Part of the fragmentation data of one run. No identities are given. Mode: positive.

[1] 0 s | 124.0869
124.087:69 83.056:100 82.053:38

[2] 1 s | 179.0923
179.093:18 137.082:100 95.061:16

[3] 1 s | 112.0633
112.063:100 83.061:28

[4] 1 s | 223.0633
223.063:100 195.123:15 177.112:4 177.055:7 149.023:19 133.086:21 89.060:57

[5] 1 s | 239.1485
239.149:21 177.113:5 151.096:4 133.086:66 95.086:4 89.060:100

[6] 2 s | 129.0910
129.091:40 121.903:5 120.860:5 114.902:5 111.081:79 111.044:11 103.881:5 101.060:8 93.070:11 83.086:100 83.050:38 77.922:4

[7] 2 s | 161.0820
161.082:100 134.071:17 121.064:19 120.056:71 119.061:14 111.056:10 108.056:6 107.061:4 96.045:15 95.061:16 93.045:39 92.050:4 79.030:11

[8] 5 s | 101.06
101.060:75 83.086:5 83.050:100

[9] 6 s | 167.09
167.093:18 149.023:14 125.082:100

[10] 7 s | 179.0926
179.093:19 137.082:100 95.061:16

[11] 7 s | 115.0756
115.076:50 97.101:6 97.065:100 87.056:5 87.045:5 79.055:6

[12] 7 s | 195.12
195.123:29 189.925:7 188.925:13 177.163:7 177.055:6 171.989:5 166.985:15 153.979:6 153.949:6 150.990:6 148.975:4 138.066:5 133.086:36 131.974:4 121.101:4 116.972:6 113.964:17 109.959:20 93.070:4 89.060:100 84.960:7 81.071:5

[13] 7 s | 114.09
108.958:19 90.948:100

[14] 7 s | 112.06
98.008:57 89.002:100 88.953:10

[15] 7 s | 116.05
110.959:14 92.949:100

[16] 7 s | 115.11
109.959:20 108.959:20 97.065:11 92.000:47 91.949:83 90.948:100

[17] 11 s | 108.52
97.010:18 95.012:12 88.005:24 86.007:100 85.007:10 77.002:6

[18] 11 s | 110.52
97.010:25 96.010:13 88.005:30 87.005:100 77.999:6

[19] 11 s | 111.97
111.969:8 107.013:11 98.008:100 97.010:6 89.002:97 88.953:17 88.005:8

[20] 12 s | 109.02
98.008:6 97.010:9 95.012:13 89.002:6 88.005:11 86.007:100 77.002:8

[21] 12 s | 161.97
138.986:100 133.975:5 132.967:10 117.980:45 116.972:30 115.971:28 115.964:9 114.956:16 113.964:5 79.949:9

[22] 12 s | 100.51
98.008:80 89.002:100 88.005:5

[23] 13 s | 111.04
106.015:4 97.010:77 88.005:100 87.005:9

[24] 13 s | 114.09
114.092:34 108.959:12 90.948:100

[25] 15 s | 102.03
99.006:16 97.008:45 91.001:12 90.001:29 88.024:54 85.029:4 79.019:100 78.998:5

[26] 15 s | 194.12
194.117:100 188.924:17 170.973:46 170.914:5 142.978:15 141.970:11 135.044:22 113.964:3

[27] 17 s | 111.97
111.969:35 107.013:4 106.963:14 98.008:77 89.002:100 88.953:73 88.005:5

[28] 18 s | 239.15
239.149:16 233.895:4 218.928:4 195.123:5 133.086:64 89.060:100

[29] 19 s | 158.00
139.964:5 129.979:16 125.003:100 111.969:45 106.992:45 102.092:10 97.008:26 88.953:5 78.998:5

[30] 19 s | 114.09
114.092:60 108.959:16 90.948:100

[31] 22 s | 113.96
113.964:40 108.959:16 90.948:100

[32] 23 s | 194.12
194.117:100 188.924:11 170.973:37 170.914:2 152.962:2 142.978:10 141.970:11 135.044:19 82.934:4

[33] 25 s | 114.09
114.092:65 108.959:17 90.948:100

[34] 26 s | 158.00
129.979:19 125.003:100 111.969:40 106.992:39 102.092:9 97.008:28 78.998:6

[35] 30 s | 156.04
156.042:100 130.063:7 110.072:43 95.061:2

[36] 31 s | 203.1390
203.139:72 186.112:5 185.128:8 143.118:5 126.091:9 125.107:6 116.071:10 100.076:100 86.097:6

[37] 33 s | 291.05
291.047:92 273.145:4 207.051:5 206.886:13 175.002:100 160.133:10 159.028:26 122.925:84

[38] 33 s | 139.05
139.050:100 121.040:62 95.061:11 93.045:7

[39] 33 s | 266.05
266.053:100 256.048:2 248.150:3 248.111:4 229.980:7 219.985:2 207.999:6 198.089:4 192.023:2 150.006:37 136.940:6 134.032:12 112.896:8

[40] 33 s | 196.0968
196.097:100 165.054:2 150.091:3 136.037:3 101.060:30 96.045:47 83.050:3

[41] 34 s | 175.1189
175.119:100 158.092:17 157.108:4 130.098:15 129.102:4 118.087:2 116.071:43 112.087:4 112.076:4

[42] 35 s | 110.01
105.004:100 100.025:57 86.993:36 82.014:10

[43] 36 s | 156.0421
156.042:100 130.063:9 110.072:89 95.061:5

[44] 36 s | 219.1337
219.133:100 201.123:37 201.086:25 191.076:10 173.128:39 159.050:10 156.101:10 155.118:10 155.081:5 148.060:25 147.014:5 130.086:20 130.050:12 120.066:42 118.086:36 112.076:9 102.055:5 101.072:5 90.056:23 86.097:63 84.081:25 84.045:17

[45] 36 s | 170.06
170.057:100 152.071:24 152.032:8 146.994:1 141.993:1 134.060:2 129.020:3 124.051:1 110.985:10 107.960:1 82.990:6

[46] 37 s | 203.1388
203.139:69 186.112:5 185.128:8 143.118:4 126.091:12 125.107:7 116.071:12 100.076:100 86.097:7

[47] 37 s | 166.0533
166.053:96 149.027:86 142.967:5 124.047:12 120.081:11 102.055:71 84.081:4 80.050:4 75.027:100

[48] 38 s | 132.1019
132.102:36 114.092:12 101.060:21 86.097:100

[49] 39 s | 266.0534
266.053:100 256.050:9 248.149:5 248.112:6 238.037:3 230.138:2 219.985:15 218.985:2 150.007:36 134.033:9 130.086:2 118.086:2

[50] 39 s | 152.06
152.057:100 147.031:4 135.044:5 135.028:7 134.060:3 129.020:19 128.019:4 124.015:1 119.036:2 111.010:2 110.035:1 107.960:3 107.049:2 106.049:9 106.004:4 105.003:1 102.055:2 101.025:7 100.025:2 87.994:1 83.015:1

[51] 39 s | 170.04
170.042:31 152.071:100 152.032:9 146.994:10 134.060:12 129.020:9 110.984:12 107.960:5 82.990:5

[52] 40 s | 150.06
150.058:17 133.032:73 104.053:100 102.055:26 87.027:7

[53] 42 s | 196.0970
196.097:100 172.992:4 165.055:10 150.091:15 147.043:2 144.997:2 123.044:3 101.060:27 96.045:42 83.050:3

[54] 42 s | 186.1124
186.112:13 128.071:100 114.055:18 82.066:5

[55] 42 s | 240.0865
240.086:55 194.081:8 191.040:4 140.034:100 101.060:20

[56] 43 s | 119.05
119.049:51 91.055:100

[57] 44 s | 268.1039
268.103:10 152.057:100 137.046:8 136.062:40 117.055:4

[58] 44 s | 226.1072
226.111:100 209.128:2 208.100:5 208.060:3 156.077:2 140.034:2 126.055:45 110.072:2 108.045:17 101.060:22 96.045:3 83.050:3

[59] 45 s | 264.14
246.133:100 228.123:46 218.139:26 200.128:46 182.117:8 86.097:6

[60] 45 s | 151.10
151.097:4 146.030:8 133.031:5 128.019:50 118.035:5 110.009:8 105.004:8 100.025:16 89.060:100 87.045:5 86.993:4 82.014:5

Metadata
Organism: Homo sapiens
MS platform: Q Exactive
Study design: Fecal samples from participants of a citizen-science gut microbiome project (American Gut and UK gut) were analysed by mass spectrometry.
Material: feces
Method: Q Exactive
Data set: AMG SeedGrant
